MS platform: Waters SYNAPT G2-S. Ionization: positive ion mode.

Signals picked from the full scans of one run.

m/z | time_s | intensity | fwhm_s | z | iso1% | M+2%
284.295 | 553 | 4.9e2 | 14 | - | - | -
299.112 | 556 | 2.0e3 | 7 | 1 | 13 | -
273.164 | 558 | 7.2e2 | 8 | - | - | -
285.132 | 560 | 7.6e2 | 6 | - | - | -
194.115 | 560 | 5.6e2 | 45 | - | - | -
284.961 | 561 | 5.6e2 | 5 | - | - | -
373.226 | 562 | 2.1e3 | 9 | - | - | -
213.143 | 565 | 1.9e4 | 6 | 1 | 11 | -
258.205 | 565 | 2.7e3 | 6 | - | - | -
118.059 | 565 | 9.0e2 | 13 | - | - | -
141.979 | 568 | 6.9e2 | 11 | - | - | -
191.141 | 568 | 5.5e2 | 13 | - | - | -
218.152 | 570 | 1.0e3 | 8 | - | - | -
261.109 | 571 | 3.7e4 | 7 | 1 | 12 | 2
105.027 | 571 | 1.6e3 | 13 | - | - | -
277.083 | 571 | 9.4e2 | 14 | - | - | -
199.177 | 571 | 7.4e2 | 7 | - | - | -
163.070 | 572 | 2.3e3 | 13 | 1 | 8 | -
245.133 | 572 | 5.8e2 | 10 | - | - | -
99.505 | 575 | 4.9e2 | 36 | - | - | -
243.157 | 577 | 6.8e2 | 10 | - | - | -
250.176 | 582 | 2.8e3 | 8 | 1 | 25 | -
192.134 | 584 | 3.2e3 | 6 | - | - | -
312.328 | 584 | 6.0e2 | 6 | - | - | -
193.155 | 584 | 5.6e2 | 10 | - | - | -
308.209 | 586 | 8.7e2 | 12 | - | - | -
181.118 | 587 | 8.7e2 | 9 | - | - | -
125.980 | 587 | 5.4e2 | 27 | - | - | -
386.297 | 588 | 6.1e2 | 4 | - | - | -
99.962 | 588 | 5.8e2 | 14 | - | - | -
124.081 | 588 | 5.0e2 | 10 | - | - | -
259.093 | 589 | 2.2e3 | 7 | - | - | -
297.219 | 589 | 7.9e2 | 8 | - | - | -
183.109 | 589 | 6.8e2 | 9 | - | - | -
381.257 | 590 | 6.9e3 | 6 | 1 | 14 | -
240.230 | 590 | 5.2e3 | 7 | - | - | -
365.282 | 590 | 3.1e3 | 7 | - | - | -
343.299 | 590 | 2.3e3 | 6 | - | - | -
365.175 | 590 | 1.3e3 | 7 | - | - | -
182.185 | 594 | 5.3e2 | 49 | - | - | -
249.184 | 595 | 2.2e3 | 6 | 1 | 22 | -
289.178 | 595 | 1.7e3 | 6 | - | - | -
305.153 | 595 | 7.2e2 | 11 | - | - | -
231.173 | 595 | 7.1e2 | 4 | - | - | -
184.881 | 595 | 6.4e2 | 15 | - | - | -
102.085 | 595 | 5.7e2 | 5 | - | - | -
209.112 | 595 | 5.0e2 | 11 | - | - | -
158.149 | 597 | 6.3e3 | 5 | 1 | 10 | -
244.262 | 597 | 2.3e3 | 6 | - | - | -
192.155 | 597 | 8.2e2 | 16 | - | - | -
115.958 | 597 | 7.0e2 | 30 | - | - | -
267.194 | 597 | 6.1e2 | 5 | - | - | -
137.958 | 597 | 5.1e2 | 11 | - | - | -
200.142 | 597 | 5.1e2 | 5 | - | - | -
288.254 | 597 | 5.1e2 | 5 | - | - | -
381.185 | 598 | 1.5e3 | 4 | 1 | 14 | -
233.078 | 598 | 6.3e2 | 6 | - | - | -
365.210 | 599 | 2.6e3 | 6 | 1 | 16 | -
325.215 | 599 | 1.9e3 | 7 | 1 | 17 | -
301.077 | 600 | 9.8e2 | 37 | - | - | -
255.158 | 600 | 5.4e2 | 3 | - | - | -
225.146 | 600 | 8.4e2 | 5 | - | - | -
214.250 | 601 | 2.6e3 | 10 | 1 | 20 | -
344.284 | 603 | 2.0e4 | 8 | 1 | 21 | -
288.291 | 603 | 4.9e3 | 8 | 1 | 14 | -
230.246 | 603 | 2.7e3 | 7 | - | - | -
172.165 | 603 | 2.7e3 | 8 | - | - | -
627.242 | 603 | 9.3e2 | 8 | - | - | -
611.266 | 603 | 8.7e2 | 8 | - | - | -
271.187 | 606 | 3.4e3 | 13 | - | - | -
244.262 | 606 | 3.2e3 | 9 | - | - | -
228.266 | 606 | 2.8e3 | 9 | - | - | -
304.287 | 606 | 1.0e3 | 9 | - | - | -
425.145 | 608 | 3.6e4 | 9 | 1 | 22 | 10
409.170 | 608 | 2.2e4 | 6 | 1 | 19 | 3
387.186 | 608 | 6.6e3 | 6 | 1 | 35 | -
105.064 | 608 | 3.5e3 | 9 | - | - | -
255.155 | 610 | 1.5e3 | 7 | - | - | -
171.133 | 610 | 1.3e3 | 5 | - | - | -
397.277 | 612 | 5.9e2 | 8 | - | - | -
411.151 | 613 | 1.4e3 | 6 | - | - | -
395.174 | 613 | 1.2e3 | 9 | - | - | -
257.118 | 613 | 8.6e2 | 9 | - | - | -
182.957 | 613 | 6.8e2 | 40 | - | - | -
261.111 | 614 | 9.9e2 | 9 | 1 | 21 | -
269.099 | 614 | 7.8e2 | 35 | - | - | -
357.174 | 614 | 6.5e2 | 36 | - | - | -
221.150 | 615 | 5.2e2 | 32 | - | - | -
245.077 | 619 | 8.2e3 | 7 | 1 | 10 | -
149.018 | 619 | 6.6e3 | 7 | - | - | -
163.034 | 619 | 1.7e3 | 6 | - | - | -
121.022 | 619 | 8.8e2 | 6 | - | - | -
99.506 | 619 | 6.2e2 | 44 | - | - | -
307.133 | 619 | 6.0e2 | 7 | - | - | -
281.101 | 619 | 5.7e2 | 9 | - | - | -
172.165 | 620 | 8.3e2 | 12 | - | - | -
358.300 | 622 | 1.1e4 | 5 | 1 | 18 | -
209.151 | 622 | 8.2e2 | 13 | - | - | -
299.184 | 622 | 7.9e2 | 12 | - | - | -
161.091 | 622 | 6.2e2 | 11 | - | - | -
